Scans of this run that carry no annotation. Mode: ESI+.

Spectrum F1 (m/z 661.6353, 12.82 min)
{"mass_to_charge": [489.193,551.155,624.278,578.047,405.103,643.240,607.287,562.134,618.479,491.239,645.250,617.283,643.437,597.175], "relInt": [100,91,54,49,44,43,38,38,37,35,31,30,30,30]}

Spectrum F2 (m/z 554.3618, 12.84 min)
{"mass_to_charge": [311.126,272.989,270.127,298.139,283.055,299.125,535.324,412.931,273.952,315.015,271.215,419.073,391.178,312.074], "relInt": [100,81,62,54,39,18,14,12,11,11,10,10,9,9]}

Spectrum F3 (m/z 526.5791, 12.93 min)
{"mass_to_charge": [270.165,300.133,271.152,507.258,282.199,508.254,509.354,301.129], "relInt": [100,21,19,14,11,9,4,3]}

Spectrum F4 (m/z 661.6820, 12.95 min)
{"mass_to_charge": [495.093,489.178,405.007,551.160,643.386,578.236,433.143,642.464,642.270,517.167,364.947,617.284,627.472,491.237], "relInt": [100,78,55,53,48,39,38,27,25,24,24,23,22,22]}

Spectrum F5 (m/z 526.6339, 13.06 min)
{"mass_to_charge": [270.152,300.080,271.160,435.120,508.294,436.120,509.304,301.010,283.155,326.868,508.992,279.772,443.008,282.275], "relInt": [100,19,13,7,6,5,5,5,4,4,4,4,3,3]}

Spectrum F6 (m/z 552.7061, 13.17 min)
{"mass_to_charge": [296.112,298.147,270.238,296.984,280.071,299.233,311.175,300.128,534.404,533.142,282.112,407.147,425.196,312.282], "relInt": [100,72,17,15,14,12,12,11,10,9,9,8,8,7]}

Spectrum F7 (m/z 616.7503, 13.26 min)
{"mass_to_charge": [360.135,361.138,598.300,282.109,300.169,309.193,598.481,599.492,534.138,499.137,487.164,569.300,558.353,291.917], "relInt": [100,42,15,13,13,13,12,12,9,9,8,6,6,6]}

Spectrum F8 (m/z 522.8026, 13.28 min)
{"mass_to_charge": [298.216,270.212,299.185,271.185,296.205,268.141,300.223], "relInt": [100,71,18,15,7,5,2]}

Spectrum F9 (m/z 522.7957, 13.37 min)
{"mass_to_charge": [298.264,270.126,299.151,503.288,299.347,481.959,505.069,296.170,271.179,504.265,265.935,490.834,210.834,506.919], "relInt": [100,70,12,11,9,8,7,7,7,6,6,5,5,5]}

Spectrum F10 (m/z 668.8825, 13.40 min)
{"mass_to_charge": [311.120,283.140,312.081,284.086,633.394,634.467,649.375,386.092,631.229,650.372,633.122,390.116,271.303,381.041], "relInt": [100,70,17,13,12,8,5,5,4,4,3,3,3,3]}

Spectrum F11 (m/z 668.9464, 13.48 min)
{"mass_to_charge": [311.113,283.101,633.364,631.280,335.057,393.018,621.300,333.070,585.066,284.199,374.891,586.268,635.305,413.244], "relInt": [100,71,37,36,34,24,22,21,20,18,18,18,18,17]}

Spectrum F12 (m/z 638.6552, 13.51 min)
{"mass_to_charge": [619.338,283.067,629.147,311.104,556.241,381.014,381.909,427.058,637.119,329.080,451.088,622.461,552.178,282.204], "relInt": [100,95,67,64,55,52,52,52,50,49,47,46,46,46]}

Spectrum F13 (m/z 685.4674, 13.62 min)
{"mass_to_charge": [664.397,668.435,564.147,667.550,649.173,501.991,640.222,615.296,665.348,515.143,331.990,543.022,444.053,591.428], "relInt": [100,94,86,84,81,69,63,56,56,51,48,47,45,44]}

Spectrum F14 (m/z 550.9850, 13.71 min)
{"mass_to_charge": [298.199,299.162,339.011,283.030,189.038,504.228,532.254,509.366,468.890,329.058,479.124,300.105,312.138,363.147], "relInt": [100,21,11,6,4,4,4,4,4,3,3,3,3,3]}

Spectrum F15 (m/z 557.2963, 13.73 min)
{"mass_to_charge": [305.084,370.975,555.272,451.070,298.088,299.131,298.255,539.333,523.244,540.209,524.148,475.116,510.866,300.256], "relInt": [100,69,58,57,56,54,52,51,49,47,39,37,36,35]}

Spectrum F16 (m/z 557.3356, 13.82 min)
{"mass_to_charge": [539.059,474.844,510.227,555.148,276.926,389.116,422.116,499.240,326.929,513.301,282.959,409.116,258.115,501.210], "relInt": [100,64,60,59,44,43,43,40,35,35,34,33,32,32]}

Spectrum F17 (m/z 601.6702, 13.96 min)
{"mass_to_charge": [582.394,557.278,520.131,348.745,554.528,299.023,495.337,391.053,463.099,547.309,412.104,519.005,489.178,441.288], "relInt": [100,63,62,55,52,50,50,44,42,41,39,38,37,37]}

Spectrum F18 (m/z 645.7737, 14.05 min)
{"mass_to_charge": [390.960,565.141,413.053,627.335,360.866,392.959,447.151,578.715,629.283,490.991,388.897,579.030,310.906,463.212], "relInt": [100,82,80,76,74,73,61,60,60,55,53,51,51,44]}

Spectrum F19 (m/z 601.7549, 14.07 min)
{"mass_to_charge": [582.465,320.053,583.717,544.492,470.147,585.343,301.116,521.305,583.272,519.124,272.897,517.303,540.397,561.147], "relInt": [100,91,75,71,61,61,60,56,54,53,51,49,49,47]}

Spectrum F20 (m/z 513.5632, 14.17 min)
{"mass_to_charge": [495.255,496.493,431.241,330.022,480.178,228.868,255.115,198.209,384.897,467.365,422.303,346.240,328.021,255.895], "relInt": [100,61,61,53,40,36,35,27,27,25,19,17,16,14]}

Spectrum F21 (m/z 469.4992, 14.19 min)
{"mass_to_charge": [451.204,368.137,226.836,242.209,208.803,315.115,273.084,282.959,425.178,467.119,149.991,422.774,329.272,130.991], "relInt": [100,66,52,41,41,40,36,32,29,28,27,25,24,23]}

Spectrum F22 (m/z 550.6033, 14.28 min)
{"mass_to_charge": [298.014,535.260,272.147,271.116,532.298,423.115,410.209,481.055,534.209,503.116,351.084,375.084,190.772,280.272], "relInt": [100,95,44,44,37,34,30,28,26,26,25,25,25,23]}

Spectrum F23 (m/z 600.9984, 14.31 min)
{"mass_to_charge": [599.266,331.116,581.306,467.118,567.303,417.022,561.178,584.245,583.912,513.209,458.272,358.959,457.116,242.147], "relInt": [100,88,83,67,45,43,41,35,33,31,30,28,27,26]}

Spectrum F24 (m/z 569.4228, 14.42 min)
{"mass_to_charge": [551.237,312.157,311.118,525.302,553.172,551.383,370.750,327.928,370.902,291.116,372.047,359.990,429.020,411.053], "relInt": [100,33,29,20,20,19,18,17,14,14,13,13,12,12]}

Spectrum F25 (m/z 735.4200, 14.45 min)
{"mass_to_charge": [733.549,645.399,616.649,616.241,715.522,480.991,716.397,407.959,450.928,511.179,538.116,526.147,465.147,478.928], "relInt": [100,47,37,35,32,28,28,24,22,21,21,20,19,19]}

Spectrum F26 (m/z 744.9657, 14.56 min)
{"mass_to_charge": [664.399,663.391,665.235,665.519,666.261,743.419,645.304,662.836,220.834,608.275,463.176,575.253,643.334,588.428], "relInt": [100,18,18,13,11,7,5,4,4,4,4,2,2,2]}

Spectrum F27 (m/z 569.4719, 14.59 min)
{"mass_to_charge": [312.174,371.019,156.969,513.336,353.303,264.928,289.991,158.053,478.491,427.174,236.209,286.944,551.309,383.053], "relInt": [100,92,76,67,53,45,44,42,38,34,34,29,26,26]}

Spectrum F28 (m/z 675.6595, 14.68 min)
{"mass_to_charge": [541.154,418.896,541.270,419.048,533.310,420.091,336.917,542.241,262.981,593.210,627.428,361.897,659.384,517.267], "relInt": [100,98,33,26,23,23,21,21,18,16,14,14,14,14]}

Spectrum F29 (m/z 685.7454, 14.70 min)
{"mass_to_charge": [515.193,667.391,649.459,669.392,529.275,428.952,639.369,545.584,404.959,371.247,428.146,667.867,421.022,499.303], "relInt": [100,79,74,70,70,67,65,54,53,53,50,49,45,45]}

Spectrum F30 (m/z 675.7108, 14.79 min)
{"mass_to_charge": [536.741,285.053,533.325,541.304,511.241,371.022,551.085,454.053,417.147,398.835,555.307,534.497,459.178,596.336], "relInt": [100,85,79,78,73,71,71,67,65,62,59,58,56,56]}

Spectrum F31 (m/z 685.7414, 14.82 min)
{"mass_to_charge": [428.341,428.939,543.147,483.055,667.615,650.121,474.084,421.400,546.678,453.066,404.912,370.866,422.937,606.303], "relInt": [100,65,55,50,38,35,33,33,32,30,29,27,25,24]}

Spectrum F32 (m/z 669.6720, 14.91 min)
{"mass_to_charge": [469.138,470.100,443.024,581.248,635.307,445.366,603.210,470.960,286.990,309.022,302.772,565.428,598.147,438.990], "relInt": [100,15,11,6,5,5,4,3,3,3,3,2,2,2]}

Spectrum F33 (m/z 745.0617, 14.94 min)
{"mass_to_charge": [664.338,680.329,608.243,411.810,676.240,665.414,723.855,727.335,465.933,385.959,742.898,725.180,463.001,627.335], "relInt": [100,30,27,25,24,24,22,20,17,15,15,15,14,11]}

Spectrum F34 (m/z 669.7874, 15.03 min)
{"mass_to_charge": [651.443,331.022,469.130,625.334,537.303,419.110,596.303,227.026,412.241,587.428,271.305,315.960,624.209,361.006], "relInt": [100,63,60,52,45,42,42,41,40,39,35,31,28,28]}

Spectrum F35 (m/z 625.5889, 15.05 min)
{"mass_to_charge": [425.148,391.004,284.147,198.959,513.147,607.170,330.991,514.074,341.001,608.338,344.897,283.089,579.179,606.361], "relInt": [100,51,27,26,22,20,17,16,16,15,14,13,13,12]}

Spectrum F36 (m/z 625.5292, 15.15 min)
{"mass_to_charge": [270.920,374.984,513.073,553.053,590.241,582.335,302.928,623.667,515.116,607.180,369.178,608.274,608.928,371.303], "relInt": [100,89,75,74,73,72,69,59,52,47,44,42,41,38]}

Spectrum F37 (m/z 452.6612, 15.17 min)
{"mass_to_charge": [312.164,313.178,310.120,340.084,434.837,408.190,171.963,170.022,184.178,406.958,368.142], "relInt": [100,45,13,13,13,8,5,4,4,3,2]}

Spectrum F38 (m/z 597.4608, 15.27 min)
{"mass_to_charge": [317.062,318.026,515.085,579.388,358.959,242.771,311.178,198.991,581.335,541.272,550.157,469.272,570.304,268.927], "relInt": [100,47,20,19,12,12,12,10,9,9,8,7,7,7]}

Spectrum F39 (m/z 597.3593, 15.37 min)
{"mass_to_charge": [595.447,537.366,579.219,429.365,581.366,442.179,483.272,458.178,516.209,439.272,286.085,553.154,318.022,437.147], "relInt": [100,42,34,33,32,31,30,26,26,23,22,21,20,20]}

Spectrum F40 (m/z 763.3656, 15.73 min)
{"mass_to_charge": [682.314,683.326,562.240,681.544,681.249,563.245,543.241,681.938,430.491,680.305,548.121,560.620,704.244,664.490], "relInt": [100,41,17,15,15,10,9,9,9,7,6,6,6,6]}

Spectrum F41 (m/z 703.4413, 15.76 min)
{"mass_to_charge": [701.442,569.183,622.324,418.893,701.644,641.314,280.053,584.209,262.866,632.397,621.369,571.490,567.463,489.429], "relInt": [100,100,88,86,57,41,36,33,27,26,24,24,23,20]}

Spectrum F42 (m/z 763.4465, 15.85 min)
{"mass_to_charge": [419.001,429.991,724.461,380.084,392.085,473.058,429.116,743.585,666.175,699.834,525.722,676.897,717.771,561.209], "relInt": [100,96,60,58,57,38,34,32,31,27,27,25,25,23]}

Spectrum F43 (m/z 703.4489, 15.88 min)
{"mass_to_charge": [701.687,535.022,645.522,569.209,226.866,561.552,643.428,684.148,621.397,701.414,603.085,418.959,475.179,504.084], "relInt": [100,56,53,42,38,36,35,34,33,32,28,26,22,22]}

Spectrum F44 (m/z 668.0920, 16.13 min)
{"mass_to_charge": [587.262,586.327,588.306,587.495,622.344,502.428,531.230,390.994,623.277,330.990,417.060,465.209,236.084,358.991], "relInt": [100,39,25,12,6,5,4,3,3,3,3,3,2,2]}

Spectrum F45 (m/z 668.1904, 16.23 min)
{"mass_to_charge": [587.272,557.071,586.239,497.121,588.352,374.959,331.078,423.240,226.763,649.428,500.022,215.146,536.178,612.773], "relInt": [100,25,21,19,19,15,14,14,13,12,12,11,11,11]}

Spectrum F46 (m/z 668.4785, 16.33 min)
{"mass_to_charge": [448.955,386.887,557.152,436.209,549.209,610.335,210.959,532.960,259.022,651.365,347.026,621.526,419.052,649.366], "relInt": [100,96,94,92,88,75,62,58,57,53,50,49,42,41]}

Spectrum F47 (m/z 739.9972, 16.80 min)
{"mass_to_charge": [604.334,724.429,575.115,509.584,334.834,671.397,605.303,489.087,623.303,473.053,283.022,380.115,416.991,665.356], "relInt": [100,80,79,77,74,62,62,55,54,51,50,50,49,48]}

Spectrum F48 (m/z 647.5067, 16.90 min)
{"mass_to_charge": [527.239,528.192,566.970,565.326,566.238,529.290,564.922,567.192,602.835,279.147,264.928,577.116,198.929,547.181], "relInt": [100,21,19,11,11,10,9,8,5,5,5,4,4,3]}

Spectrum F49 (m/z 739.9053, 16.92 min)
{"mass_to_charge": [657.147,656.271,417.934,481.182,446.991,666.135,590.299,659.303,723.344,489.147,417.710,712.776,591.171,583.303], "relInt": [100,83,71,71,63,57,52,51,51,46,46,45,44,44]}

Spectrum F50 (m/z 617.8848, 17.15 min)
{"mass_to_charge": [601.211,278.959,537.035,361.168,539.241,586.335,516.084,359.116,517.174,536.082,499.179,277.085,319.147,534.335], "relInt": [100,38,31,31,28,25,25,25,22,22,19,18,18,13]}

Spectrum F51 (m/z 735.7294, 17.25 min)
{"mass_to_charge": [615.360,616.302,617.368,690.417,616.456,655.267,571.314,301.991,651.866,618.210,717.647,527.254,689.242,649.241], "relInt": [100,31,16,8,8,8,6,5,5,4,4,4,4,4]}

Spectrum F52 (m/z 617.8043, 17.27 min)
{"mass_to_charge": [457.178,500.147,600.292,535.115,538.084,592.178,598.303,176.929,598.499,536.022,530.116,361.147,594.396,336.804], "relInt": [100,61,59,38,31,28,24,23,21,17,17,11,11,11]}

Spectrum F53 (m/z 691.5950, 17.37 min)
{"mass_to_charge": [571.242,614.241,673.803,550.474,407.886,551.538,552.319,452.881,444.397,551.296,610.054,374.148,679.055,645.369], "relInt": [100,56,55,48,44,39,39,33,32,32,28,27,27,24]}

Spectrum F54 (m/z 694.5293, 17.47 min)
{"mass_to_charge": [409.951,429.912,335.973,648.270,239.900,309.962,447.712,293.970,430.929,308.013,430.135,334.897,552.390,382.159], "relInt": [100,99,96,40,38,31,29,26,22,21,18,16,15,14]}

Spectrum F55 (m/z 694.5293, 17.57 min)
{"mass_to_charge": [409.993,429.947,410.929,335.900,648.315,430.948,336.835,309.915,335.209,384.022,648.599,387.679,613.086,666.335], "relInt": [100,63,34,34,32,18,15,14,14,13,11,10,10,9]}

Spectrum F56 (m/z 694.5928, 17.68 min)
{"mass_to_charge": [410.053,336.004,404.192,428.868,386.834,647.428,410.908,429.785,646.865,668.336,411.084,403.820,367.991,473.303], "relInt": [100,56,40,37,35,34,30,30,29,29,26,26,25,23]}

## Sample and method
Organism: Fungi
Acquired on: amaZon X
Preparation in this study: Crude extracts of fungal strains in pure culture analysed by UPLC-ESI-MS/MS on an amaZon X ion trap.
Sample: material: crude extract of pure fungal culture; method: UPLC-ESI-MS/MS, amaZon X; setting: root endosphere isolate
Title: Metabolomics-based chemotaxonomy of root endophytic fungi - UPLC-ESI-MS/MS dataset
